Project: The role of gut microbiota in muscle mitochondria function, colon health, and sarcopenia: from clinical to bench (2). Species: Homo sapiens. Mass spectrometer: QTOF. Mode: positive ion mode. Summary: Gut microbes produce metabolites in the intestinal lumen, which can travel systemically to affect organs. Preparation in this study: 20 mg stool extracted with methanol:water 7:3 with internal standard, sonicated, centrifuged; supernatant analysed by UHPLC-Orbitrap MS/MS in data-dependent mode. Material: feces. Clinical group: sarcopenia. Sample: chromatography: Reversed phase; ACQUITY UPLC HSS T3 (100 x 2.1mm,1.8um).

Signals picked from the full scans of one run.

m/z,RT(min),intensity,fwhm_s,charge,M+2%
561.409,10.86,2.6e2,3,-,-
397.378,10.88,6.3e2,4,-,-
324.290,10.88,5.6e2,5,-,-
615.403,10.88,4.6e2,5,-,-
435.289,10.88,9.6e2,4,1,-
181.122,10.88,6.0e2,4,-,-
617.418,10.88,4.6e2,4,-,-
292.263,10.88,3.7e2,3,-,-
362.342,10.89,8.1e2,8,-,-
616.409,10.89,4.7e2,6,-,-
619.433,10.89,2.8e2,6,-,-
409.378,10.92,4.1e2,3,-,-
618.426,10.93,5.4e2,8,-,-
463.281,10.93,3.9e2,13,-,-
295.227,10.93,3.7e2,7,-,-
441.336,10.93,3.0e2,3,-,-
501.354,10.93,2.8e2,6,-,-
322.310,10.93,1.3e3,5,1,-
548.299,10.93,8.9e2,3,-,-
279.232,10.93,4.5e2,13,-,-
357.279,10.94,5.6e2,3,-,-
499.338,10.94,4.0e2,2,-,-
311.257,10.94,3.3e2,2,-,-
506.383,10.95,8.8e2,3,-,-
494.384,10.95,7.3e2,3,-,-
511.339,10.95,3.8e2,2,-,-
429.334,10.96,6.2e2,25,-,-
428.360,10.96,4.6e2,7,-,-
352.321,10.96,4.0e2,4,-,-
423.361,10.97,4.5e2,11,-,-
281.247,10.97,4.1e2,6,-,-
485.359,10.97,3.5e2,11,-,-
998.285,10.97,3.5e2,6,1,81
447.346,10.97,3.2e2,6,-,-
637.305,10.98,1.2e3,3,1,-
165.090,10.98,3.5e2,7,-,-
659.285,10.98,1.1e3,3,1,-
425.341,10.98,4.9e2,12,-,-
521.419,10.98,3.0e2,4,-,-
561.411,11.02,8.0e2,11,-,-
413.378,11.02,6.9e2,3,-,-
691.568,11.02,3.2e2,8,-,-
413.341,11.03,4.3e2,5,-,-
599.409,11.03,1.4e3,4,-,-
435.289,11.03,7.5e2,3,-,-
615.402,11.03,4.0e2,5,-,-
483.380,11.04,4.5e2,4,-,-
616.409,11.04,4.1e2,4,-,-
469.328,11.05,2.6e2,10,-,-
690.565,11.06,7.9e2,12,-,-
477.333,11.07,5.9e2,3,-,-
695.520,11.07,4.4e2,12,-,-
419.330,11.07,4.0e2,2,-,-
501.354,11.07,2.8e2,3,-,-
598.401,11.08,4.3e2,4,-,-
354.336,11.08,3.5e2,5,-,-
584.421,11.08,3.3e2,3,-,-
535.396,11.09,3.6e2,8,-,-
628.499,11.10,1.2e3,11,1,-
672.524,11.10,6.5e2,13,-,-
499.338,11.10,6.1e2,5,-,-
998.285,11.10,3.3e2,6,-,-
281.247,11.10,3.2e2,2,-,-
447.345,11.10,3.2e2,2,-,-
459.346,11.11,1.3e3,5,1,-
513.320,11.11,6.3e2,3,-,-
663.453,11.11,3.6e2,14,-,-
165.090,11.11,3.0e2,3,-,-
589.429,11.13,3.6e2,9,-,-
999.284,11.13,3.3e2,5,1,-
615.484,11.13,2.5e2,4,-,-
369.297,11.13,7.0e2,5,-,-
602.424,11.13,3.4e2,2,-,-
181.122,11.14,6.1e2,4,-,-
363.289,11.14,5.5e2,7,-,-
716.550,11.14,4.4e2,9,-,-
686.502,11.14,4.1e2,3,-,-
642.477,11.16,4.1e2,2,-,-
541.450,11.17,7.3e2,10,-,-
205.143,11.17,3.4e2,7,-,-
501.376,11.18,1.0e3,11,-,-
334.311,11.18,4.0e2,4,-,-
598.451,11.18,3.3e2,2,-,-
239.149,11.19,3.8e2,10,-,-
151.096,11.20,2.9e2,14,-,-
461.362,11.21,1.2e3,3,1,-
457.350,11.22,1.4e3,4,-,-
585.475,11.22,5.1e2,12,-,-
195.123,11.22,3.9e2,10,-,-
608.286,11.22,3.1e2,2,-,-
444.353,11.22,3.1e2,3,-,-
354.336,11.23,7.5e2,5,-,-
536.277,11.23,6.0e2,3,-,-
545.401,11.23,4.7e2,13,-,-
364.342,11.23,4.0e2,11,-,-
443.387,11.23,3.8e2,5,-,-
89.059,11.23,2.8e2,8,-,-
283.175,11.25,3.3e2,7,-,-
502.379,11.25,2.6e2,6,-,-
435.288,11.26,3.2e2,4,-,-
336.325,11.26,2.8e2,3,-,-
483.381,11.27,6.4e2,5,-,-
602.425,11.27,3.0e2,3,-,-
413.323,11.27,9.0e2,14,-,-
439.357,11.29,1.2e3,4,1,-
409.347,11.29,5.1e2,4,-,-
408.368,11.30,1.5e3,11,1,-
391.340,11.30,4.5e2,10,-,-
421.346,11.30,4.1e2,2,-,-
158.964,11.31,3.1e2,11,-,-
463.280,11.31,3.0e2,5,-,-
508.398,11.32,3.6e2,2,-,-
281.247,11.34,5.8e2,5,-,-
469.328,11.35,1.5e3,6,1,-
330.300,11.36,8.0e2,4,-,-
529.889,11.36,2.7e2,6,-,-
584.422,11.37,7.5e2,3,-,-
527.435,11.37,2.8e2,4,-,-
227.126,11.39,1.4e3,25,-,-
185.115,11.41,8.7e2,25,-,-
561.409,11.44,2.7e2,3,-,-
441.299,11.45,5.9e2,15,-,-
463.281,11.45,3.7e2,3,-,-
461.361,11.45,3.2e2,3,-,-
328.321,11.46,5.2e2,3,-,-
426.312,11.47,7.5e2,3,-,-
411.361,11.47,5.0e2,4,-,-
348.326,11.48,4.5e2,8,-,-
600.466,11.50,2.7e2,7,-,-
205.122,11.54,4.2e2,4,-,-
447.286,11.55,4.2e2,4,-,-
529.889,11.56,3.5e2,11,-,-
628.497,11.56,2.5e2,8,-,-
425.304,11.57,6.0e2,10,-,-
228.196,11.57,5.7e2,3,-,-
457.330,11.58,6.8e2,4,-,-
418.342,11.60,1.4e3,4,1,-
417.335,11.60,1.0e3,8,-,-
399.324,11.60,9.6e2,5,-,-
400.332,11.60,4.8e2,5,-,-
457.349,11.62,4.1e2,15,-,-
87.044,11.62,3.9e2,4,-,-
411.394,11.65,5.5e2,3,-,-
433.375,11.66,3.0e2,2,-,-
658.509,11.66,2.6e2,6,-,-
395.313,11.67,6.7e2,5,-,-
1000.284,11.69,4.4e2,28,-,-
165.091,11.69,2.5e2,3,-,-
486.363,11.70,5.4e2,5,-,-
433.331,11.70,3.2e2,7,-,-
334.310,11.71,1.3e3,4,1,-
999.286,11.72,4.8e2,34,-,-
998.284,11.75,4.7e2,38,-,-
469.328,11.76,1.5e3,4,1,-
394.352,11.76,3.3e2,4,-,-
663.453,11.77,5.3e2,46,-,-
413.377,11.77,1.3e3,5,1,-
87.044,11.77,3.8e2,12,-,-
443.347,11.82,7.8e2,10,1,-
483.344,11.82,4.5e2,6,-,-
658.507,11.82,2.6e2,6,-,-
490.389,11.83,3.9e2,9,-,-
584.473,11.84,2.7e2,7,-,-
284.295,11.93,3.5e2,3,-,-
429.336,11.97,1.5e3,8,1,-
529.889,12.04,1.4e3,4,1,-
570.916,12.04,7.6e2,4,-,-
101.071,12.04,4.2e2,2,-,-
600.416,12.05,3.4e2,3,-,-
511.282,12.05,3.2e2,2,-,-
547.902,12.05,2.6e2,3,-,-
443.336,12.06,5.0e2,11,-,-
229.141,12.06,4.7e2,5,-,-
457.349,12.06,4.0e2,10,-,-
399.308,12.06,3.5e2,4,-,-
80.948,12.07,1.2e3,2,-,-
130.159,12.07,5.9e2,14,-,-
471.342,12.07,5.0e2,3,-,-
271.973,12.08,9.2e2,2,-,-
244.954,12.08,7.7e2,2,-,-
184.889,12.08,6.5e2,2,-,-
485.359,12.08,4.1e2,5,-,-
158.964,12.08,4.0e2,10,-,-
202.969,12.11,1.2e3,2,-,-
485.302,12.11,5.9e2,2,-,-
470.319,12.11,8.1e2,2,-,-
560.368,12.11,3.6e2,2,-,-
360.958,12.12,1.2e3,2,-,-
454.342,12.12,1.0e3,2,-,-
278.955,12.12,7.3e2,3,-,-
502.972,12.13,7.6e2,2,-,-
282.014,12.14,1.3e3,2,-,-
480.979,12.14,1.1e3,2,-,-
82.998,12.14,1.1e3,2,-,-
578.958,12.14,9.6e2,7,-,-
457.283,12.14,9.3e2,4,-,-
354.941,12.14,8.8e2,8,-,-
141.040,12.14,7.3e2,2,-,-
436.944,12.14,6.4e2,2,-,-
342.960,12.14,6.1e2,3,-,-
